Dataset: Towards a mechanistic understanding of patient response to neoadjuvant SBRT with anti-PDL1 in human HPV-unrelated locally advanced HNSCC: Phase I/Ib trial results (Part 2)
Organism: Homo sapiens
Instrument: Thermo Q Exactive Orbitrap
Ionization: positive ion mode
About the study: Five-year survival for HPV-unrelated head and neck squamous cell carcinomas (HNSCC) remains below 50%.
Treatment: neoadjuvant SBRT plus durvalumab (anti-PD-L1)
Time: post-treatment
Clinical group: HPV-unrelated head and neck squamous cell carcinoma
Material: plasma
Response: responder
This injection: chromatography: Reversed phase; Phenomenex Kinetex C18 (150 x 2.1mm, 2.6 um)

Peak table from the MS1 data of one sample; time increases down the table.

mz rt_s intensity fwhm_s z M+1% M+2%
326.378 161 2.2e3 8 - - -
867.544 161 2.0e3 5 - - -
116.070 161 1.8e3 5 - - -
782.568 161 2.8e5 8 1 46 -
760.584 161 2.6e5 14 1 46 -
784.583 161 1.4e5 8 - - -
810.599 161 1.1e5 7 1 49 16
780.551 161 1.0e5 8 - - -
703.574 161 8.7e4 20 1 45 13
808.582 161 6.4e4 8 - - -
118.086 161 3.9e4 63 - - -
805.554 161 3.1e4 7 - - -
832.582 161 2.6e4 8 1 52 -
181.014 161 2.6e4 60 - - -
725.556 161 1.8e4 7 - - -
226.012 161 1.6e4 58 - - -
794.605 161 1.4e4 10 1 53 -
789.618 161 1.4e4 7 - - -
84.057 161 1.2e4 3 - - -
729.590 161 1.1e4 8 - - -
796.524 161 9.9e3 4 - - -
785.648 161 9.3e3 7 - - -
217.104 161 8.2e3 3 - - -
566.320 161 7.1e3 3 - - -
742.573 161 6.6e3 7 - - -
139.915 161 6.4e3 3 - - -
759.636 161 6.4e3 7 - - -
79.990 161 6.3e3 4 - - -
798.538 161 5.8e3 6 - - -
835.665 161 4.1e3 4 - - -
178.990 161 4.0e3 13 - - -
133.033 161 3.9e3 4 - - -
744.552 161 3.9e3 13 1 51 -
219.976 161 3.9e3 31 - - -
140.011 161 3.9e3 5 - - -
799.667 161 3.8e3 19 - - -
122.924 161 3.8e3 3 - - -
112.021 161 3.7e3 8 - - -
815.691 161 3.4e3 8 - - -
98.984 161 3.2e3 12 - - -
807.633 161 2.8e3 5 - - -
125.000 161 2.7e3 9 - - -
723.540 161 2.7e3 7 - - -
771.607 161 2.7e3 20 - - -
198.017 161 2.7e3 6 - - -
806.060 161 2.6e3 8 - - -
108.080 161 2.5e3 8 - - -
98.919 161 2.3e3 12 - - -
285.334 161 2.3e3 3 - - -
115.086 161 2.1e3 7 - - -
103.095 161 2.1e3 5 - - -
137.096 161 2.1e3 4 - - -
602.487 161 2.0e3 9 - - -
116.143 161 2.0e3 9 - - -
838.623 161 2.0e3 3 - - -
188.978 161 2.0e3 6 - - -
408.248 161 1.9e3 9 - - -
550.627 161 1.7e3 5 - - -
215.983 162 1.7e4 37 - - -
754.536 162 5.4e3 7 1 64 -
359.240 162 5.3e3 4 - - -
172.975 162 4.3e3 5 - - -
797.083 162 3.7e3 10 2 126 -
155.154 162 2.9e3 6 - - -
822.538 162 2.9e3 10 - - -
700.527 162 2.6e3 3 - - -
821.528 162 2.4e3 5 - - -
184.169 162 2.2e3 7 - - -
185.988 162 1.8e3 4 - - -
544.339 162 3.4e4 4 1 31 -
793.557 162 6.5e3 9 - - -
746.567 162 4.9e3 13 - - -
820.581 162 4.7e3 5 - - -
772.075 162 3.1e3 8 - - -
368.424 162 2.3e3 4 - - -
568.339 163 3.8e4 4 1 31 9
590.321 163 1.0e4 4 1 43 -
494.323 163 7.2e3 5 - - -
300.289 163 5.4e3 2 - - -
735.572 163 5.1e3 7 1 33 -
467.373 163 2.5e3 5 - - -
218.978 163 2.2e3 27 - - -
132.102 163 1.9e3 11 - - -
102.055 163 1.5e3 5 - - -
179.093 163 1.2e4 2 - - -
156.991 163 7.9e3 31 - - -
221.994 163 2.9e3 16 - - -
842.521 163 2.1e3 4 - - -
751.572 163 2.0e3 11 - - -
400.764 163 2.0e3 13 - - -
214.253 163 1.6e3 6 - - -
754.592 163 1.6e3 5 - - -
120.025 164 3.5e3 3 - - -
228.007 164 7.0e3 39 - - -
176.953 164 4.3e3 22 - - -
236.998 165 5.0e3 9 - - -
570.457 165 4.5e3 3 - - -
824.554 165 4.3e3 7 - - -
482.360 165 3.6e3 12 - - -
187.071 165 3.2e3 15 - - -
864.518 165 3.2e3 13 - - -
785.084 165 3.0e3 7 - - -
818.565 165 2.9e3 5 - - -
495.327 165 2.4e3 5 - - -
697.525 165 2.4e3 20 - - -
800.671 165 2.4e3 4 - - -
673.527 165 2.2e3 3 - - -
179.933 165 1.4e3 3 - - -
112.519 165 1.6e3 3 - - -
131.533 166 5.7e4 51 - - -
132.531 166 2.4e4 32 - - -
809.082 166 2.3e3 11 - - -
305.303 166 1.9e3 12 - - -
130.086 166 1.6e3 5 - - -
105.953 167 6.1e4 3 - - -
454.292 167 1.8e4 6 - - -
476.274 167 4.1e3 3 - - -
112.519 167 2.1e3 5 - - -
103.955 167 1.3e5 4 - - -
468.308 167 9.9e4 6 1 22 -
111.020 167 7.4e4 46 - - -
490.290 167 2.2e4 6 1 25 -
438.378 167 9.0e3 4 1 23 -
482.405 167 8.0e3 3 1 19 -
140.986 167 6.4e3 72 - - -
526.431 167 6.4e3 4 - - -
700.571 167 4.4e3 5 - - -
443.334 167 4.4e3 7 - - -
333.334 167 2.4e3 8 - - -
214.180 167 1.8e3 8 - - -
285.334 167 1.7e3 11 - - -
84.081 168 1.5e5 36 - - -
81.045 168 1.1e5 2 - - -
84.064 168 8.6e4 46 1 2 -
113.071 168 6.7e4 2 - - -
179.093 168 1.8e4 3 - - -
163.133 168 8.1e3 39 - - -
110.071 168 7.9e3 3 - - -
337.167 168 7.5e3 3 - - -
76.039 168 5.7e3 5 - - -
82.065 168 5.5e3 4 - - -
87.055 168 2.9e3 2 - - -
103.095 168 1.8e3 6 - - -
142.985 168 1.0e3 4 - - -
350.326 168 5.0e3 6 - - -
455.295 168 5.0e3 7 - - -
399.308 168 3.3e3 6 - - -
377.325 168 2.2e3 5 - - -
120.102 168 2.2e3 4 - - -
182.154 168 1.7e3 5 - - -
548.248 168 1.1e3 4 - - -
111.519 169 3.1e4 43 - - -
104.107 169 7.8e3 4 - - -
394.352 169 6.4e3 5 - - -
502.290 169 4.2e3 8 - - -
98.961 169 2.2e3 14 - - -
355.281 169 3.7e3 7 - - -
121.023 169 1.6e3 7 - - -
112.021 170 2.8e3 6 - - -
747.572 170 1.4e3 3 - - -
269.226 170 1.6e5 3 1 21 -
480.308 170 1.7e4 5 1 31 -
132.035 170 6.5e3 11 - - -
208.015 170 4.9e3 21 - - -
790.572 170 3.7e3 3 1 65 -
770.061 170 3.6e3 22 - - -
744.553 170 3.4e3 20 1 60 -
224.988 170 3.4e3 9 - - -
773.652 170 3.0e3 8 - - -
833.649 170 2.9e3 27 - - -
142.967 170 2.5e3 9 - - -
102.055 170 2.3e3 4 - - -
198.017 170 2.0e3 9 - - -
142.991 170 1.8e3 5 - - -
367.991 170 1.8e3 3 - - -
139.086 170 1.7e3 5 - - -
192.138 170 1.4e3 6 - - -
116.082 170 1.3e3 6 - - -
544.339 171 2.1e5 3 1 33 6
786.600 171 1.6e5 20 1 49 22
139.988 171 5.6e4 62 - - -
566.321 171 4.7e4 3 1 28 -
223.988 171 2.8e4 41 - - -
141.983 171 2.0e4 57 - - -
675.543 171 1.5e4 4 1 42 -
734.568 171 1.4e4 5 1 40 -
813.683 171 1.4e4 4 1 53 -
184.073 171 1.1e4 3 - - -
768.589 171 1.1e4 23 - - -
207.017 171 1.1e4 37 - - -
732.608 171 8.8e3 14 1 41 -
812.670 171 7.8e3 4 - - -
752.558 171 6.8e3 4 - - -
216.981 171 6.4e3 29 - - -
744.589 171 5.3e3 3 1 46 -
792.552 171 5.1e3 6 - - -
601.485 171 4.8e3 3 - - -
798.538 171 4.7e3 3 - - -
837.618 171 4.7e3 3 - - -
778.535 171 4.0e3 3 - - -
582.295 171 3.5e3 3 - - -
470.314 171 3.4e3 6 - - -
746.603 171 3.3e3 9 - - -
814.629 171 3.1e3 9 - - -
820.524 171 2.9e3 3 - - -
624.280 171 2.9e3 3 - - -
797.528 171 2.9e3 5 - - -
745.622 171 2.8e3 8 - - -
820.618 171 2.6e3 14 - - -
360.362 171 2.2e3 5 - - -
818.567 171 2.1e3 4 - - -
130.050 171 2.0e3 10 - - -
368.425 171 1.9e3 5 - - -
216.986 171 1.8e3 20 - - -
520.339 171 1.3e5 5 1 29 5
542.321 171 2.7e4 3 1 32 -
183.010 171 1.1e4 40 - - -
217.979 171 9.5e3 36 - - -
256.263 171 8.4e3 3 - - -
508.376 171 4.3e3 13 - - -
600.280 171 2.6e3 3 - - -
240.232 171 2.2e3 3 - - -
818.603 171 1.7e3 16 - - -
550.628 171 1.5e3 7 - - -
419.748 171 1.5e3 5 - - -
81.045 172 5.8e4 2 - - -
179.093 172 1.6e4 4 - - -
110.071 172 6.2e3 3 - - -
94.052 172 2.8e3 6 - - -
195.993 172 2.6e3 28 - - -
300.633 172 2.1e3 3 - - -
133.530 173 4.4e3 35 - - -
767.574 173 2.2e3 10 - - -
208.020 173 1.0e3 5 - - -
282.279 174 1.0e4 3 1 24 -
120.025 174 5.3e3 15 - - -
143.981 174 3.5e3 31 - - -
140.996 174 2.6e3 23 - - -
164.143 174 1.9e3 5 - - -
512.334 174 2.4e3 6 - - -
112.519 174 1.6e3 5 - - -
112.021 175 3.1e3 14 - - -
754.060 175 2.1e3 6 - - -
79.021 175 2.0e3 12 - - -
766.536 175 2.0e3 10 - - -
733.613 175 1.9e3 4 - - -
184.018 175 1.8e3 3 - - -
142.986 175 1.5e3 4 - - -
494.323 176 3.9e4 6 1 28 -
140.082 176 3.5e4 2 - - -
179.093 176 1.4e4 3 - - -
71.060 176 9.2e3 2 - - -
796.525 176 5.7e3 4 1 52 -
769.593 176 4.9e3 5 - - -
824.554 176 3.7e3 11 - - -
796.617 176 3.6e3 12 - - -
820.525 176 2.6e3 7 - - -
360.362 176 2.3e3 7 - - -
148.112 176 2.0e3 13 - - -
188.978 176 1.6e3 5 - - -
774.541 176 1.5e3 10 - - -
104.107 176 2.1e4 2 - - -
102.066 176 1.7e4 49 - - -
516.306 176 7.8e3 7 1 43 -
122.924 176 4.5e3 4 - - -
175.954 176 3.3e3 9 - - -
225.196 176 3.3e3 5 - - -
172.152 176 3.1e3 6 - - -
781.052 176 2.8e3 11 - - -
132.056 176 2.6e3 7 - - -
751.572 176 2.6e3 6 - - -
185.007 176 2.5e3 16 - - -
326.378 176 2.4e3 6 - - -
112.519 176 2.0e3 4 - - -
802.535 176 1.9e3 4 - - -
733.556 176 1.9e3 7 - - -
216.922 176 1.7e3 12 - - -
850.552 176 1.6e3 3 - - -
408.248 176 1.5e3 5 - - -
79.042 176 1.4e3 8 - - -
226.159 177 1.7e3 6 - - -
148.935 177 1.5e3 4 - - -
354.336 177 4.4e3 3 - - -
149.082 177 4.0e3 5 - - -
227.010 177 3.9e3 28 - - -
438.298 177 2.7e3 7 - - -
753.054 177 2.7e3 7 - - -
816.588 177 2.3e3 8 - - -
820.582 177 1.9e3 3 - - -
103.050 178 3.1e3 45 - - -
793.052 178 2.7e3 6 - - -
129.958 178 2.7e3 5 - - -
136.062 178 2.5e3 32 - - -
482.323 178 2.3e3 8 - - -
521.419 179 1.2e4 3 1 51 -
561.412 179 7.4e3 3 1 33 -
570.355 179 6.8e3 6 1 39 -
539.430 179 3.9e3 3 - - -
227.154 179 2.0e3 13 - - -
87.092 180 2.5e3 24 - - -
864.519 180 1.8e3 13 - - -
103.075 180 1.2e3 3 - - -
84.057 180 1.1e4 5 - - -
111.522 180 6.9e3 4 - - -
716.552 180 4.5e3 2 - - -
179.933 180 3.5e3 12 - - -
562.326 180 3.0e3 7 - - -
112.519 180 2.7e3 4 - - -
93.057 180 2.4e3 4 - - -
167.999 180 2.3e3 13 - - -
106.001 180 2.2e3 10 - - -
706.589 180 1.9e3 11 - - -
841.527 180 1.8e3 6 - - -
106.957 180 1.8e3 8 - - -
867.543 180 1.8e3 3 1 73 -
213.142 180 1.7e3 5 - - -
261.130 180 1.6e3 4 - - -
226.035 180 1.4e3 5 - - -
81.045 181 5.6e4 2 - - -
140.082 181 3.9e4 2 - - -
99.055 181 1.4e4 4 - - -
71.060 181 9.4e3 2 - - -
85.076 181 2.9e3 5 - - -
407.748 181 2.3e3 3 - - -
113.107 181 1.8e3 4 - - -
172.169 181 1.5e3 8 - - -
850.555 181 1.3e3 4 - - -
672.525 181 3.3e3 2 - - -
91.006 181 2.9e3 7 - - -
469.388 182 2.2e4 3 1 29 -
228.196 182 1.5e4 5 1 16 -
226.180 182 8.4e3 3 - - -
244.190 182 7.7e3 3 - - -
779.539 182 3.0e3 13 - - -
209.153 182 2.3e3 6 - - -
814.629 182 2.2e3 6 - - -
733.613 182 2.1e3 6 - - -
785.083 182 2.1e3 13 - - -
774.541 182 1.9e3 6 - - -
252.174 182 1.5e3 5 - - -
628.499 182 9.7e3 2 - - -
563.427 182 6.5e3 2 - - -
491.370 182 5.1e3 4 - - -
299.258 182 2.4e3 4 - - -
825.559 182 2.3e3 4 - - -
102.055 182 1.3e3 3 - - -
136.087 183 6.0e3 5 - - -
254.248 183 2.7e3 21 - - -
90.091 183 1.1e3 7 - - -
584.473 183 1.0e4 3 - - -
798.538 183 4.6e3 5 1 54 -
152.047 183 4.1e3 2 - - -
781.052 183 3.1e3 4 - - -
604.311 183 2.9e3 8 - - -
163.001 183 2.6e3 11 - - -
268.263 183 2.1e3 5 - - -
231.928 183 1.9e3 8 - - -
89.115 183 1.9e3 13 - - -
848.538 183 1.6e3 4 - - -
184.133 183 1.5e3 9 - - -
464.431 183 1.1e3 4 - - -
524.370 184 1.4e5 8 1 28 5
140.082 184 3.8e4 3 - - -
184.985 184 2.7e4 61 - - -
540.446 184 1.6e4 2 1 39 -
701.558 184 1.5e4 14 1 49 -
756.553 184 1.5e4 18 1 58 -
163.098 184 1.2e4 3 - - -
122.071 184 1.1e4 5 - - -
98.071 184 8.4e3 3 - - -
71.060 184 8.1e3 4 - - -
124.050 184 6.6e3 3 - - -
753.559 184 4.5e3 7 - - -
839.512 184 3.5e3 6 - - -
293.097 184 3.2e3 8 - - -
172.103 184 2.7e3 11 - - -
757.621 184 2.4e3 11 - - -
602.488 184 2.3e3 19 - - -
212.201 184 2.2e3 6 - - -
240.232 184 2.0e3 16 - - -
815.692 184 2.0e3 11 - - -
85.067 184 1.8e3 13 - - -
179.064 184 1.8e3 11 - - -
181.930 184 1.7e3 6 - - -
424.363 184 1.4e3 5 - - -
546.352 184 4.5e4 8 1 30 5
496.420 184 1.5e4 3 1 31 -
769.557 184 4.6e3 8 2 58 -
723.541 184 4.5e3 7 - - -
236.998 184 3.9e3 13 - - -
808.074 184 3.5e3 4 - - -
130.086 184 3.0e3 4 - - -
550.387 184 2.4e3 9 - - -
227.015 184 1.9e3 24 - - -
231.251 184 1.6e3 11 - - -
593.477 184 1.5e3 4 - - -
820.581 184 1.5e3 4 - - -
112.519 185 2.9e3 6 - - -
130.095 185 2.7e3 9 - - -
360.362 185 2.6e3 3 - - -
